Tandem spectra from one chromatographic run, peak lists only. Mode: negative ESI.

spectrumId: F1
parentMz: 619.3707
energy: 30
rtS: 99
403.262|2,
421.268|3,
538.327|4,
542.322|3,
560.339|9,
592.364|100,
619.373|80

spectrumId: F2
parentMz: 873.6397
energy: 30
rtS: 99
61.988|93,
335.226|13,
710.506|6,
710.551|6,
753.566|13,
769.581|71,
813.643|20,
813.675|7,
873.651|100

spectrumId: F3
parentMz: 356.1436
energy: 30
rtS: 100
59.014|20,
61.991|22,
113.022|30,
123.090|80,
126.055|16,
126.060|10,
127.062|21,
134.048|100,
156.068|35,
167.078|45

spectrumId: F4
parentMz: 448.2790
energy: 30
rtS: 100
61.988|4,
72.995|2,
78.959|18,
85.027|7,
124.042|9,
132.013|32,
134.007|49,
152.998|10,
156.067|40,
177.067|7,
208.037|19,
393.234|100,
448.285|28

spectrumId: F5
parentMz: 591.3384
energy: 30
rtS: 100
393.237|3,
514.297|6,
532.282|2,
532.305|3,
564.330|100,
591.341|41

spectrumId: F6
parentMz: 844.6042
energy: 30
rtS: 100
321.251|3,
333.202|3,
564.323|2,
770.576|14,
780.939|1,
780.963|8,
784.596|16,
794.573|3,
808.610|16,
808.631|3,
844.610|100

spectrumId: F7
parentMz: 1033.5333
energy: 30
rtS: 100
75.008|7,
103.005|25,
810.633|15,
810.666|7,
914.636|8,
914.657|43,
1033.538|100

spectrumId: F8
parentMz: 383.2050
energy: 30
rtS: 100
59.014|2,
69.033|2,
99.082|6,
108.049|4,
110.061|3,
112.042|6,
120.048|5,
127.077|4,
137.060|6,
138.058|9,
139.079|4,
140.032|5,
153.994|3,
176.043|3,
203.109|2,
214.066|2,
258.061|15,
277.176|3,
303.271|4,
347.256|100,
365.270|16

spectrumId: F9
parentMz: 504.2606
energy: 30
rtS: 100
112.047|2,
120.013|2,
152.996|2,
153.999|2,
253.196|3,
271.214|5,
297.182|3,
311.284|2,
311.299|14,
315.185|5,
315.213|3,
333.200|8,
421.265|6,
421.284|4,
422.269|18,
422.282|17,
476.314|16,
477.315|100

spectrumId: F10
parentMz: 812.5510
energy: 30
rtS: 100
386.135|1,
632.603|1,
738.514|1,
752.524|1,
752.554|1,
752.566|1,
785.543|13,
808.571|2,
808.616|1,
808.645|1,
809.959|1,
812.559|100

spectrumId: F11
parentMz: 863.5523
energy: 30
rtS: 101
748.525|7,
748.559|3,
836.549|100,
863.560|18

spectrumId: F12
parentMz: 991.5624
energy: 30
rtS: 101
249.189|4,
275.202|26,
301.216|5,
379.121|14,
397.135|18,
415.143|2,
545.277|4,
629.326|3,
629.346|3,
655.336|59,
673.343|40,
675.360|3,
681.370|7,
682.360|4,
699.358|5,
782.630|3,
931.546|100,
991.573|11

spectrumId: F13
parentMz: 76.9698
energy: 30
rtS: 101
59.969|100,
76.970|18

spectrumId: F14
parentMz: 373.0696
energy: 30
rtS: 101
59.015|4,
100.939|3,
107.006|6,
139.085|5,
166.012|100,
180.027|2,
184.991|7,
202.149|3,
212.055|26,
221.041|2,
233.047|6,
272.052|4,
319.081|18,
346.084|3

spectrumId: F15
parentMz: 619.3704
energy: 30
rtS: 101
421.265|3,
542.332|4,
560.332|6,
592.360|100,
619.369|78

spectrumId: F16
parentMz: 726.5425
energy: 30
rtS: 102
216.088|10,
303.232|19,
546.489|5,
564.490|11,
578.231|1,
663.368|6,
722.501|17,
722.524|25,
726.549|100

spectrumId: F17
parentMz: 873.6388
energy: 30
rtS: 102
61.988|100,
103.004|4,
307.263|9,
769.595|18,
808.502|7,
808.613|24,
808.649|11,
811.641|28,
812.669|7,
813.616|7,
813.651|67,
873.636|93

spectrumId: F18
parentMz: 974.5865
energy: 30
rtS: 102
327.238|37,
464.316|99,
469.242|40,
475.286|20,
811.507|59,
812.514|39,
870.608|27,
974.576|100

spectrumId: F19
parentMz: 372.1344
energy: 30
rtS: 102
71.016|20,
95.052|11,
97.029|15,
124.040|66,
139.087|100,
140.036|9,
143.040|35,
148.011|31,
151.039|66,
156.066|67,
157.069|14,
161.046|14,
183.065|80

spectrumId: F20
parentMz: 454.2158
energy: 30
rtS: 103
153.027|10,
154.032|7,
168.073|4,
264.306|3,
265.148|100,
266.111|3

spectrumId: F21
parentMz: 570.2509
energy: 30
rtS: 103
148.012|2,
161.042|3,
175.147|2,
222.078|2,
229.195|10,
230.197|10,
253.093|100,
254.096|27,
265.152|2,
273.185|21,
274.182|16,
274.191|33

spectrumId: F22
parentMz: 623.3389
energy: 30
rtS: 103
148.016|5,
177.059|12,
253.087|11,
253.096|9,
283.244|19,
284.084|2,
327.229|100,
349.099|11,
538.317|10

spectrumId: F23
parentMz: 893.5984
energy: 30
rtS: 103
778.584|21,
811.664|19,
819.561|36,
866.560|55,
866.596|100,
893.589|10,
893.609|51

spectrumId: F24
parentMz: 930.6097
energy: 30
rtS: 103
89.030|3,
103.006|6,
273.184|10,
274.185|5,
327.233|44,
397.138|35,
397.166|3,
398.134|24,
656.321|31,
673.352|4,
674.334|8,
674.361|26,
723.484|16,
723.518|12,
808.669|9,
856.539|91,
856.572|100,
856.616|9,
912.683|5,
930.612|63

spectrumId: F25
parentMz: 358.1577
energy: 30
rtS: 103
97.027|3,
98.096|7,
113.025|3,
125.063|5,
125.103|2,
142.086|100,
143.033|2,
169.049|19,
169.086|32

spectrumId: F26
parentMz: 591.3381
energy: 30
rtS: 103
393.240|5,
462.293|3,
514.294|7,
532.309|8,
564.328|100,
591.343|56

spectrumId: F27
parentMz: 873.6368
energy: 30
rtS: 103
61.989|88,
711.531|10,
752.553|30,
769.591|9,
769.637|3,
813.656|19,
873.638|100

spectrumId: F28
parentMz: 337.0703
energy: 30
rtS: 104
59.018|4,
70.029|49,
99.008|6,
120.009|20,
126.062|3,
148.000|9,
148.008|51,
157.088|4,
190.082|17,
221.009|9,
319.224|100

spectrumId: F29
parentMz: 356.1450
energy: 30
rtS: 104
98.025|4,
123.093|100,
126.054|8,
134.046|5,
140.074|3,
148.047|4,
167.069|4,
167.081|14,
320.225|6

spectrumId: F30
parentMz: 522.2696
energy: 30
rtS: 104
127.079|4,
149.101|2,
155.070|3,
161.049|3,
185.081|2,
271.201|12,
297.181|6,
315.196|19,
333.206|100,
393.247|2

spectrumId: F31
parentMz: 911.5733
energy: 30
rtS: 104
722.513|100,
911.580|4

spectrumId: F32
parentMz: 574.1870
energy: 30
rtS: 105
61.988|20,
124.042|5,
141.056|3,
142.050|4,
148.011|3,
156.065|58,
185.045|20,
198.042|2,
199.061|2,
208.063|6,
210.042|12,
212.056|5,
222.081|3,
224.095|5,
226.072|11,
253.095|3,
259.066|2,
277.216|5,
278.217|8,
278.231|2,
296.078|2,
323.120|5,
331.083|9,
342.120|9,
353.093|3,
358.103|3,
367.113|24,
367.270|3,
383.914|3,
385.124|100

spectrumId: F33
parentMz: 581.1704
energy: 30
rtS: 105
112.039|3,
142.050|100,
149.040|3,
154.013|2,
170.045|4,
177.030|34,
221.020|9,
223.073|28,
266.110|5,
267.063|33,
267.095|8,
302.117|8,
345.090|5,
346.103|6,
392.109|41,
392.223|2

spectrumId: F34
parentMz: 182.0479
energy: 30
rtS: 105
96.961|100

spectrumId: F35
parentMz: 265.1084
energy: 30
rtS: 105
96.959|100

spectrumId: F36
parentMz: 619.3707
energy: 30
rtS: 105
421.274|3,
542.323|5,
560.330|4,
592.360|100,
619.375|79

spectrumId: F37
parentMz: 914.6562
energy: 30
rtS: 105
103.003|13,
724.515|5,
725.521|8,
810.645|100,
914.663|52

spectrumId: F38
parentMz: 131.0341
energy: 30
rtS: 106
99.926|100

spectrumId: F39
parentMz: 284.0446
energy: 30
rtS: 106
59.015|5,
79.957|3,
94.981|100

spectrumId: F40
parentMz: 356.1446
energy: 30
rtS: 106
71.015|3,
123.092|100,
126.058|2,
134.047|3,
139.058|2,
140.069|4,
148.005|3,
167.082|18,
320.232|6

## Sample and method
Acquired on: ABI Sciex 6600 TripleTOF
Preparation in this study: Frozen holobiont ground, extracted with methanol/acetonitrile/water (2:2:1), dried, reconstituted in acetonitrile/water; HILIC (BEH Amide) LC-MS/MS on TripleTOF 6600, IDA, positive and negative modes.
Method: HILIC, negative mode
Run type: pooled QC
Sample: chromatography: HILIC; ACQUITY UPLC BEH Amide (100 x 2.1mm,1.7um); sample source: holobiont; material: Holobiont
Dataset: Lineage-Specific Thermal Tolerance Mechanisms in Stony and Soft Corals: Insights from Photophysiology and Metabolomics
